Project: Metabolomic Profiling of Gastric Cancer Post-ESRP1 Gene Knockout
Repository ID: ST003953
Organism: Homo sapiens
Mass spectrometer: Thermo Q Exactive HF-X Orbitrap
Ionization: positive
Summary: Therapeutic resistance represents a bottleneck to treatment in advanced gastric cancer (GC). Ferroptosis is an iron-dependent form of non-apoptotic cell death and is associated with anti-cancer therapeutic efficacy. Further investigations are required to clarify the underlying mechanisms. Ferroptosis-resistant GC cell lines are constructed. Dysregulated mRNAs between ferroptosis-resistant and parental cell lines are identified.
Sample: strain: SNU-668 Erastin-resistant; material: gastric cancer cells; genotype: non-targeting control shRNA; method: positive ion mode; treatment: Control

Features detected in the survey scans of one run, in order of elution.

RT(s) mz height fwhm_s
1 101.0253 8.3e5 1
1 102.0915 7.6e6 1
1 81.0703 2.7e6 6
1 81.0533 1.9e6 25
1 83.0859 4.4e6 5
1 129.1273 1.1e6 25
1 282.2784 7.7e6 24
1 98.5123 2.0e6 15
1 163.1114 9.0e5 24
1 74.0969 7.3e5 24
1 329.0042 7.1e5 24
2 85.1015 1.6e6 3
2 280.2627 1.5e6 10
2 256.2628 1.2e6 24
2 94.0454 1.0e7 7
2 91.5427 1.5e6 9
2 154.9899 1.0e6 15
2 415.2103 7.7e5 4
2 182.9848 5.4e6 23
2 100.0246 4.8e6 8
2 283.2817 1.5e6 24
2 227.1748 7.6e5 11
2 103.1120 9.9e6 2
4 83.0689 1.2e6 25
4 279.1584 4.3e6 24
4 249.1843 2.0e6 24
4 90.0553 1.0e6 24
5 103.1120 1.0e7 7
5 102.0916 9.5e6 6
5 202.0157 1.8e6 24
6 85.0845 1.1e7 1
6 94.5460 1.1e6 5
6 84.0448 8.7e5 25
6 133.1043 7.5e5 24
6 84.0666 1.5e6 3
6 81.0703 2.7e6 19
6 89.0713 1.0e6 24
8 118.0863 3.0e6 21
8 222.1120 2.3e6 23
8 94.5458 8.9e5 6
9 195.1012 2.6e6 24
9 95.0494 9.0e5 9
9 85.0845 1.0e7 18
9 74.0605 2.6e6 13
9 102.9704 8.9e5 12
9 445.1189 8.3e5 24
10 94.0454 7.5e6 3
10 130.0167 2.6e6 11
11 184.0835 7.7e5 24
11 79.0758 1.8e6 21
12 84.0662 1.0e6 3
12 84.0947 1.2e6 4
13 94.0454 8.3e6 12
14 110.0088 9.0e6 12
14 105.0035 5.1e6 12
14 83.0381 2.1e6 3
14 84.0958 1.3e6 3
14 149.0475 1.1e6 10
15 74.0605 2.6e6 11
15 84.0668 1.3e6 7
15 95.0494 8.4e5 5
15 94.5461 8.2e5 8
16 83.0860 3.9e6 9
16 100.0416 7.7e5 8
17 111.1170 2.5e6 5
17 102.0916 7.0e6 3
17 84.0840 1.1e6 6
17 251.1635 1.1e6 25
18 83.0860 3.7e6 2
18 73.0653 2.0e6 20
18 145.1221 1.3e6 24
18 95.0494 8.6e5 3
18 327.0071 7.4e5 24
19 111.1170 2.4e6 7
19 137.1323 7.6e5 24
19 87.0808 7.9e5 23
20 103.1120 9.8e6 16
20 102.0916 6.9e6 2
20 73.0473 4.2e6 21
20 95.0494 9.5e5 5
20 153.1271 8.8e5 24
20 123.0440 7.7e5 18
20 132.1018 2.8e6 6
20 163.0751 2.0e6 24
20 371.1002 8.5e5 23
20 355.0689 7.1e5 24
20 121.0648 4.3e6 19
20 119.0856 3.3e6 10
20 145.0493 1.8e6 24
20 127.0389 1.4e6 25
21 90.5262 3.4e6 8
21 84.0848 8.7e5 3
21 122.1257 2.5e6 13
22 223.0632 1.1e6 24
23 73.0653 2.0e6 5
23 94.5455 1.1e6 2
23 102.0916 6.4e6 4
23 91.0577 6.1e6 25
23 99.0807 9.3e5 25
23 73.5323 9.8e6 2
23 123.0403 9.5e6 2
23 83.0379 7.6e6 2
23 145.0344 6.1e6 3
23 142.0711 5.4e6 2
23 103.5608 3.9e6 2
23 148.0507 3.6e6 3
23 83.0392 3.3e6 2
23 95.0442 3.0e6 2
23 163.0447 2.1e6 3
23 91.0451 1.9e6 3
23 160.0817 1.5e6 2
23 117.9906 1.4e6 2
23 141.0508 1.4e6 3
23 74.0327 1.3e6 2
23 142.0348 1.2e6 3
23 161.0292 1.1e6 3
23 186.0609 1.1e6 3
23 251.0012 9.6e5 2
23 231.9703 9.4e5 2
23 140.0554 9.2e5 2
23 92.0529 8.8e5 2
23 208.9543 8.7e5 2
23 285.1533 8.7e5 24
23 141.0063 8.7e5 3
23 178.0477 8.6e5 2
23 274.0169 8.4e5 2
23 159.0499 8.2e5 2
24 129.0200 1.2e7 3
24 82.0142 1.1e7 2
24 171.0661 9.0e6 2
24 129.0396 8.5e6 2
24 152.0358 7.7e6 2
24 83.5363 7.4e6 2
24 218.9832 7.2e6 2
24 146.0296 5.9e6 3
24 241.9990 5.8e6 2
24 111.0096 5.4e6 2
24 188.0765 5.1e6 3
24 106.0043 4.4e6 2
24 165.0606 4.3e6 3
24 88.9906 3.0e6 2
24 91.5427 2.7e6 2
24 123.0138 2.6e6 3
24 118.0350 2.5e6 3
24 169.0456 2.4e6 3
24 87.9939 2.4e6 3
24 71.0296 2.3e6 3
24 89.1077 2.1e6 3
24 94.5459 1.9e6 2
24 200.9727 1.8e6 2
24 168.0503 1.7e6 3
24 74.5310 1.7e6 2
24 207.1073 1.7e6 3
24 119.0554 1.6e6 3
24 230.1232 1.6e6 2
24 117.0398 1.4e6 2
24 211.0923 1.4e6 2
24 223.9885 1.4e6 2
24 156.0139 1.3e6 3
24 115.0115 1.3e6 2
24 132.9981 1.2e6 3
24 138.0273 1.2e6 2
24 187.0812 1.1e6 3
24 149.9526 1.1e6 2
24 265.0151 1.1e6 2
24 160.0372 1.0e6 3
24 175.0448 1.0e6 3
24 77.0088 9.6e5 3
24 119.0190 8.9e5 2
24 261.0299 6.1e6 2
24 215.0873 4.7e6 1
24 116.0707 4.2e6 3
24 72.0813 3.9e6 4
24 284.0458 3.0e6 2
24 303.0769 2.0e6 2
24 286.9579 1.3e6 1
24 231.1391 1.1e6 3
24 115.0867 8.1e5 3
25 272.9438 8.0e6 1
25 204.9567 7.9e6 1
25 301.1404 7.1e6 4
25 288.9176 4.5e6 2
25 217.0467 2.2e6 6
25 185.1146 1.6e6 4
25 197.0268 1.3e6 1
25 136.0731 8.5e5 2
25 169.0946 1.0e7 3
25 239.1613 7.2e6 4
25 378.8994 3.7e6 2
25 112.1123 3.3e6 3
25 362.9254 3.2e6 1
25 294.9383 3.1e6 2
25 327.0508 3.0e6 2
25 446.8866 2.9e6 1
25 317.1143 2.2e6 4
25 309.2029 2.0e6 5
25 237.1456 2.0e6 4
25 343.0247 1.8e6 2
25 259.0636 1.7e6 2
25 304.2605 1.6e6 12
